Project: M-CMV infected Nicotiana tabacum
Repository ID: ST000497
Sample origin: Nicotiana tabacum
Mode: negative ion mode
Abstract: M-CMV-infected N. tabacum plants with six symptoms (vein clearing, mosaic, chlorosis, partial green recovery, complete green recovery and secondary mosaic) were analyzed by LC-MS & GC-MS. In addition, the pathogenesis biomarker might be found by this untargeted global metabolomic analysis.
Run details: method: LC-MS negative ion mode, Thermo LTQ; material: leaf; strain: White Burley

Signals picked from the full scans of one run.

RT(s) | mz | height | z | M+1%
332 | 491.4 | 1.2e3 | - | -
332 | 578.1 | 1.0e3 | - | -
332 | 503.4 | 1.0e3 | - | -
333 | 409.3 | 4.2e3 | - | -
333 | 661.8 | 4.1e3 | - | -
333 | 682.8 | 3.1e3 | - | -
333 | 732.7 | 3.1e3 | 1 | 74
333 | 249.3 | 2.8e3 | - | -
333 | 716.9 | 2.4e3 | - | -
333 | 879.2 | 2.1e3 | - | -
333 | 632.8 | 2.1e3 | - | -
333 | 721.8 | 2.1e3 | - | -
333 | 797.8 | 1.9e3 | - | -
333 | 610.7 | 1.8e3 | - | -
333 | 602.6 | 8.9e2 | - | -
333 | 725.7 | 3.1e3 | - | -
333 | 863.1 | 2.4e3 | - | -
333 | 778.6 | 2.2e3 | - | -
333 | 665.8 | 2.2e3 | - | -
333 | 551.5 | 1.7e3 | - | -
333 | 497.5 | 1.5e3 | - | -
333 | 626.5 | 1.5e3 | - | -
333 | 201.2 | 1.2e3 | - | -
333 | 909.7 | 1.1e3 | - | -
334 | 372.5 | 2.9e3 | - | -
334 | 943.9 | 2.5e3 | - | -
334 | 756.8 | 1.5e3 | - | -
334 | 714.7 | 9.0e2 | - | -
334 | 302.2 | 4.2e3 | - | -
334 | 587.4 | 4.1e3 | 1 | 44
334 | 741.6 | 3.4e3 | - | -
334 | 876.7 | 3.3e3 | - | -
334 | 652.8 | 3.2e3 | - | -
334 | 853.4 | 3.2e3 | - | -
334 | 376.3 | 1.6e3 | - | -
334 | 920.5 | 1.5e3 | - | -
334 | 711.6 | 1.5e3 | - | -
334 | 588.3 | 1.5e3 | - | -
334 | 635.6 | 1.2e3 | - | -
334 | 407.9 | 9.1e2 | - | -
334 | 523.5 | 2.6e3 | 1 | 53
334 | 557.4 | 2.3e3 | - | -
334 | 849.1 | 1.9e3 | - | -
334 | 730.9 | 1.8e3 | - | -
334 | 895.5 | 7.7e2 | - | -
335 | 814.5 | 3.0e3 | - | -
335 | 825.8 | 2.1e3 | - | -
335 | 425.4 | 1.8e3 | - | -
335 | 822.3 | 1.6e3 | - | -
335 | 657.7 | 1.5e3 | - | -
335 | 851.4 | 1.5e3 | - | -
335 | 315.1 | 1.5e3 | - | -
335 | 174.1 | 1.4e3 | - | -
335 | 191.2 | 1.0e3 | - | -
335 | 118.1 | 7.9e2 | - | -
335 | 666.8 | 2.7e3 | - | -
335 | 371.4 | 2.5e3 | - | -
335 | 908.2 | 1.8e3 | - | -
335 | 735.7 | 1.7e3 | - | -
335 | 656.8 | 1.6e3 | - | -
335 | 633.7 | 1.5e3 | - | -
335 | 451.5 | 1.2e3 | - | -
335 | 895.0 | 1.2e3 | - | -
335 | 296.5 | 1.1e3 | - | -
335 | 462.5 | 1.1e3 | - | -
335 | 421.5 | 1.0e3 | - | -
336 | 423.5 | 4.3e3 | 1 | 36
336 | 678.9 | 2.3e3 | - | -
336 | 170.1 | 1.7e3 | - | -
336 | 198.2 | 1.5e3 | - | -
336 | 360.5 | 3.5e3 | - | -
336 | 727.7 | 2.6e3 | - | -
336 | 613.5 | 2.4e3 | - | -
336 | 926.1 | 2.1e3 | - | -
336 | 849.9 | 2.0e3 | - | -
336 | 892.7 | 2.0e3 | - | -
336 | 894.4 | 1.9e3 | - | -
336 | 627.1 | 1.7e3 | - | -
336 | 949.1 | 1.5e3 | - | -
336 | 930.2 | 1.0e3 | - | -
336 | 897.2 | 8.9e2 | - | -
337 | 489.3 | 3.5e3 | - | -
337 | 563.6 | 3.1e3 | - | -
337 | 726.7 | 2.5e3 | - | -
337 | 326.5 | 2.4e3 | - | -
337 | 943.0 | 2.0e3 | - | -
337 | 612.7 | 1.5e3 | - | -
337 | 593.3 | 1.2e3 | - | -
337 | 607.6 | 1.1e3 | - | -
337 | 393.2 | 1.0e3 | - | -
337 | 618.9 | 8.6e2 | - | -
337 | 406.6 | 4.3e3 | - | -
337 | 879.3 | 2.5e3 | - | -
337 | 369.4 | 2.3e3 | - | -
337 | 511.4 | 2.1e3 | - | -
337 | 702.8 | 1.5e3 | - | -
337 | 910.0 | 1.3e3 | - | -
337 | 687.9 | 1.3e3 | - | -
337 | 189.1 | 1.1e3 | - | -
337 | 200.2 | 9.3e2 | - | -
337 | 670.7 | 7.9e2 | - | -
338 | 681.8 | 3.9e3 | 1 | 47
338 | 437.5 | 2.7e3 | - | -
338 | 443.5 | 2.6e3 | - | -
338 | 781.5 | 2.1e3 | - | -
338 | 862.7 | 1.7e3 | - | -
338 | 312.6 | 1.4e3 | - | -
338 | 457.5 | 1.2e3 | - | -
338 | 643.8 | 1.1e3 | - | -
338 | 341.5 | 2.9e3 | - | -
338 | 942.1 | 2.2e3 | - | -
338 | 836.6 | 1.9e3 | - | -
338 | 374.3 | 1.9e3 | - | -
338 | 939.9 | 1.4e3 | - | -
339 | 419.5 | 3.6e3 | - | -
339 | 300.6 | 2.9e3 | - | -
339 | 410.6 | 2.1e3 | - | -
339 | 706.8 | 1.8e3 | - | -
339 | 229.1 | 1.6e3 | - | -
339 | 728.7 | 1.6e3 | - | -
339 | 407.6 | 1.4e3 | - | -
339 | 428.9 | 1.4e3 | - | -
339 | 754.6 | 1.0e3 | - | -
339 | 391.1 | 8.9e2 | - | -
339 | 263.3 | 4.4e3 | - | -
339 | 381.2 | 4.1e3 | - | -
339 | 354.3 | 2.3e3 | - | -
339 | 772.1 | 2.3e3 | - | -
339 | 783.8 | 2.2e3 | - | -
339 | 358.6 | 1.9e3 | - | -
339 | 507.5 | 1.7e3 | - | -
339 | 540.7 | 1.6e3 | - | -
339 | 909.0 | 1.3e3 | - | -
339 | 609.5 | 1.3e3 | - | -
339 | 564.7 | 1.1e3 | - | -
339 | 491.5 | 1.0e3 | - | -
339 | 822.7 | 9.2e2 | - | -
339 | 381.0 | 3.9e3 | - | -
339 | 695.6 | 2.7e3 | - | -
339 | 745.9 | 2.0e3 | - | -
339 | 525.4 | 8.6e2 | - | -
340 | 788.0 | 2.8e3 | - | -
340 | 824.6 | 2.1e3 | - | -
340 | 676.0 | 1.5e3 | - | -
340 | 757.5 | 1.1e3 | - | -
340 | 485.6 | 3.0e3 | - | -
340 | 291.3 | 2.5e3 | - | -
340 | 708.9 | 2.0e3 | - | -
340 | 655.1 | 1.7e3 | - | -
340 | 699.7 | 1.5e3 | - | -
340 | 496.6 | 1.1e3 | - | -
340 | 250.4 | 9.9e2 | - | -
341 | 295.5 | 3.8e3 | - | -
341 | 396.3 | 3.8e3 | - | -
341 | 743.7 | 2.8e3 | 1 | 76
341 | 328.5 | 1.8e3 | - | -
341 | 690.0 | 1.6e3 | - | -
341 | 597.8 | 1.2e3 | - | -
341 | 231.2 | 1.1e3 | - | -
341 | 737.9 | 9.5e2 | - | -
341 | 432.6 | 8.2e2 | - | -
341 | 780.3 | 4.2e3 | - | -
341 | 119.0 | 4.0e3 | - | -
341 | 801.7 | 3.6e3 | - | -
341 | 461.6 | 3.2e3 | - | -
341 | 852.8 | 2.8e3 | - | -
341 | 925.7 | 2.5e3 | - | -
341 | 642.7 | 2.3e3 | 1 | 52
341 | 824.9 | 1.5e3 | - | -
341 | 861.8 | 1.2e3 | - | -
341 | 493.5 | 1.2e3 | - | -
341 | 619.7 | 1.1e3 | - | -
342 | 314.6 | 4.2e3 | - | -
342 | 352.5 | 4.0e3 | - | -
342 | 905.9 | 3.7e3 | - | -
342 | 829.3 | 3.3e3 | - | -
342 | 720.7 | 2.5e3 | - | -
342 | 420.6 | 2.2e3 | - | -
342 | 712.7 | 2.0e3 | - | -
342 | 313.6 | 2.0e3 | - | -
342 | 85.0 | 1.8e3 | - | -
342 | 424.6 | 1.6e3 | - | -
342 | 390.3 | 1.2e3 | - | -
342 | 551.7 | 1.0e3 | - | -
342 | 487.6 | 9.6e2 | - | -
342 | 188.3 | 7.4e2 | - | -
342 | 960.7 | 6.1e2 | - | -
342 | 772.9 | 3.7e3 | - | -
342 | 852.4 | 2.8e3 | - | -
342 | 891.5 | 1.8e3 | - | -
342 | 506.6 | 1.2e3 | - | -
342 | 207.2 | 7.2e2 | - | -
343 | 821.5 | 2.9e3 | - | -
343 | 734.8 | 1.7e3 | - | -
343 | 120.1 | 1.5e3 | - | -
343 | 895.6 | 1.4e3 | - | -
343 | 947.6 | 1.3e3 | - | -
343 | 864.0 | 1.2e3 | - | -
343 | 890.2 | 1.1e3 | - | -
343 | 174.0 | 1.1e3 | - | -
343 | 201.2 | 9.3e2 | - | -
343 | 724.7 | 4.1e3 | - | -
343 | 395.4 | 4.0e3 | - | -
343 | 415.4 | 1.9e3 | - | -
343 | 553.6 | 1.9e3 | - | -
343 | 180.1 | 1.8e3 | - | -
343 | 379.1 | 1.3e3 | - | -
343 | 626.7 | 7.6e2 | - | -
343 | 655.6 | 2.5e3 | 1 | 47
343 | 600.5 | 2.3e3 | - | -
343 | 507.5 | 1.3e3 | - | -
343 | 265.3 | 1.3e3 | - | -
343 | 480.5 | 8.8e2 | - | -
344 | 653.6 | 4.3e3 | - | -
344 | 697.8 | 3.2e3 | - | -
344 | 823.6 | 1.8e3 | - | -
344 | 141.0 | 1.5e3 | - | -
344 | 525.6 | 1.5e3 | - | -
344 | 451.6 | 1.4e3 | - | -
344 | 462.5 | 1.4e3 | - | -
344 | 848.6 | 1.2e3 | - | -
344 | 685.4 | 1.2e3 | - | -
344 | 822.4 | 1.1e3 | - | -
344 | 100.1 | 1.1e3 | - | -
344 | 697.6 | 4.4e3 | - | -
344 | 649.7 | 4.1e3 | - | -
344 | 696.7 | 3.0e3 | - | -
344 | 264.4 | 2.8e3 | - | -
344 | 933.8 | 2.8e3 | - | -
344 | 233.3 | 2.7e3 | - | -
344 | 648.7 | 2.3e3 | - | -
344 | 715.7 | 2.1e3 | - | -
344 | 350.6 | 1.5e3 | - | -
344 | 466.7 | 1.4e3 | - | -
344 | 235.2 | 1.3e3 | - | -
344 | 781.1 | 1.1e3 | - | -
345 | 878.8 | 3.8e3 | - | -
345 | 721.7 | 3.3e3 | - | -
345 | 953.9 | 2.6e3 | - | -
345 | 549.6 | 2.1e3 | - | -
345 | 925.2 | 1.9e3 | - | -
345 | 814.7 | 1.7e3 | - | -
345 | 378.3 | 1.6e3 | - | -
345 | 904.6 | 1.6e3 | - | -
345 | 627.6 | 1.6e3 | - | -
345 | 434.5 | 1.4e3 | - | -
345 | 369.0 | 1.4e3 | - | -
345 | 877.9 | 3.6e3 | - | -
345 | 710.6 | 2.4e3 | - | -
345 | 505.6 | 2.3e3 | - | -
345 | 383.4 | 1.9e3 | - | -
345 | 608.8 | 1.7e3 | - | -
345 | 618.7 | 1.3e3 | - | -
346 | 106.2 | 3.8e3 | - | -
346 | 907.6 | 3.5e3 | - | -
346 | 797.7 | 2.9e3 | - | -
346 | 580.3 | 2.8e3 | - | -
346 | 838.2 | 2.7e3 | - | -
346 | 449.5 | 2.2e3 | - | -
346 | 910.2 | 2.1e3 | - | -
346 | 594.1 | 2.1e3 | - | -
346 | 438.6 | 1.6e3 | - | -
346 | 910.7 | 1.5e3 | - | -
346 | 550.6 | 1.5e3 | - | -
346 | 703.8 | 1.5e3 | - | -
346 | 189.2 | 1.3e3 | - | -
346 | 308.5 | 1.2e3 | - | -
346 | 824.7 | 1.2e3 | - | -
346 | 978.2 | 7.1e2 | - | -
346 | 811.8 | 3.9e3 | - | -
346 | 662.8 | 3.5e3 | - | -
346 | 906.2 | 2.2e3 | - | -
346 | 695.3 | 1.8e3 | - | -
346 | 934.7 | 1.5e3 | - | -
346 | 128.2 | 1.4e3 | - | -
346 | 610.8 | 1.2e3 | - | -
347 | 868.6 | 4.3e3 | - | -
347 | 397.7 | 2.4e3 | - | -
347 | 675.7 | 1.7e3 | - | -
347 | 193.1 | 8.9e2 | - | -
347 | 948.7 | 6.4e2 | - | -
347 | 867.9 | 4.1e3 | - | -
347 | 407.9 | 1.7e3 | - | -
347 | 903.3 | 1.6e3 | - | -
347 | 753.6 | 1.5e3 | - | -
347 | 527.6 | 1.2e3 | - | -
347 | 787.6 | 1.1e3 | - | -
347 | 899.1 | 1.0e3 | - | -
347 | 849.1 | 9.4e2 | - | -
347 | 729.7 | 4.3e3 | - | -
347 | 709.7 | 3.5e3 | - | -
347 | 328.7 | 3.3e3 | - | -
347 | 314.3 | 3.1e3 | - | -
347 | 544.4 | 2.8e3 | - | -
347 | 781.6 | 2.7e3 | - | -
347 | 545.5 | 2.6e3 | - | -
347 | 551.2 | 2.0e3 | - | -
347 | 862.7 | 1.9e3 | - | -
347 | 144.0 | 1.7e3 | - | -
347 | 607.2 | 1.3e3 | - | -
347 | 407.2 | 1.3e3 | - | -
347 | 200.3 | 1.0e3 | - | -
347 | 224.2 | 6.8e2 | - | -
348 | 666.8 | 4.4e3 | - | -
348 | 350.6 | 3.3e3 | - | -
348 | 679.0 | 3.2e3 | - | -
348 | 419.5 | 3.0e3 | - | -
348 | 615.4 | 2.9e3 | - | -
348 | 878.3 | 2.5e3 | - | -
348 | 474.8 | 2.4e3 | - | -
348 | 381.1 | 2.1e3 | - | -
348 | 687.4 | 1.9e3 | - | -
348 | 682.8 | 1.8e3 | - | -
348 | 657.8 | 1.7e3 | - | -
348 | 497.3 | 1.5e3 | - | -
348 | 341.3 | 1.4e3 | - | -
348 | 685.6 | 1.4e3 | - | -
348 | 748.1 | 1.3e3 | - | -
348 | 337.4 | 1.2e3 | - | -
348 | 900.8 | 1.2e3 | - | -
348 | 565.7 | 1.2e3 | - | -
348 | 577.6 | 1.1e3 | - | -
348 | 408.4 | 1.1e3 | - | -
348 | 619.7 | 8.3e2 | - | -
348 | 396.4 | 4.2e3 | - | -
348 | 355.2 | 2.3e3 | - | -
348 | 351.2 | 2.0e3 | - | -
348 | 904.0 | 1.6e3 | - | -
348 | 908.3 | 1.5e3 | - | -
348 | 507.6 | 1.3e3 | - | -
348 | 494.7 | 1.1e3 | - | -
348 | 491.4 | 1.1e3 | - | -
348 | 964.3 | 9.9e2 | - | -
349 | 654.6 | 3.6e3 | - | -
349 | 177.1 | 2.1e3 | - | -
349 | 822.6 | 1.7e3 | - | -
349 | 636.8 | 1.4e3 | - | -
349 | 506.7 | 1.3e3 | - | -
349 | 915.7 | 1.3e3 | 1 | 89
349 | 614.7 | 1.2e3 | - | -
349 | 653.6 | 3.6e3 | - | -
349 | 187.2 | 2.7e3 | - | -
349 | 871.1 | 2.6e3 | - | -
349 | 825.7 | 2.4e3 | - | -
349 | 420.6 | 2.2e3 | - | -
349 | 376.4 | 1.8e3 | - | -
349 | 941.6 | 1.7e3 | - | -
349 | 313.5 | 1.3e3 | - | -
349 | 493.7 | 1.1e3 | - | -
350 | 887.1 | 3.3e3 | - | -
350 | 367.4 | 9.7e2 | - | -
350 | 370.8 | 9.6e2 | - | -
350 | 932.7 | 8.9e2 | - | -
350 | 693.8 | 7.7e2 | - | -
350 | 375.2 | 4.3e3 | - | -
350 | 94.0 | 2.6e3 | - | -
350 | 309.5 | 2.5e3 | - | -
350 | 676.0 | 2.2e3 | - | -
350 | 369.4 | 1.9e3 | - | -
350 | 689.9 | 1.5e3 | - | -
350 | 118.1 | 1.1e3 | - | -
351 | 398.0 | 2.5e3 | - | -
351 | 697.9 | 2.5e3 | - | -
351 | 650.9 | 2.4e3 | - | -
351 | 114.0 | 1.7e3 | - | -
351 | 425.5 | 1.6e3 | - | -
351 | 849.7 | 1.4e3 | - | -
351 | 926.3 | 1.4e3 | - | -
351 | 599.5 | 4.0e3 | - | -
351 | 427.6 | 1.6e3 | - | -
351 | 292.6 | 1.3e3 | - | -
351 | 721.7 | 1.2e3 | - | -
352 | 312.5 | 2.8e3 | - | -
352 | 676.8 | 2.5e3 | - | -
352 | 848.3 | 2.4e3 | - | -
352 | 905.9 | 2.2e3 | - | -
352 | 393.3 | 2.0e3 | - | -
352 | 689.0 | 1.7e3 | - | -
352 | 479.5 | 1.3e3 | - | -
352 | 439.6 | 1.2e3 | - | -
352 | 889.8 | 1.1e3 | - | -
352 | 508.8 | 9.1e2 | - | -
352 | 877.7 | 2.1e3 | - | -
352 | 399.1 | 2.0e3 | - | -
352 | 893.7 | 1.8e3 | - | -
352 | 739.6 | 1.2e3 | - | -
352 | 377.4 | 9.0e2 | - | -
352 | 605.4 | 8.7e2 | - | -
352 | 209.3 | 7.8e2 | - | -
352 | 251.2 | 7.5e2 | - | -
352 | 971.7 | 6.9e2 | - | -
353 | 644.9 | 4.1e3 | - | -
353 | 861.2 | 3.7e3 | - | -
353 | 242.4 | 2.9e3 | - | -
353 | 730.8 | 2.2e3 | - | -
353 | 148.1 | 1.7e3 | - | -
353 | 656.8 | 1.5e3 | - | -
353 | 387.3 | 1.3e3 | - | -
353 | 390.2 | 1.3e3 | - | -
353 | 551.6 | 1.3e3 | - | -
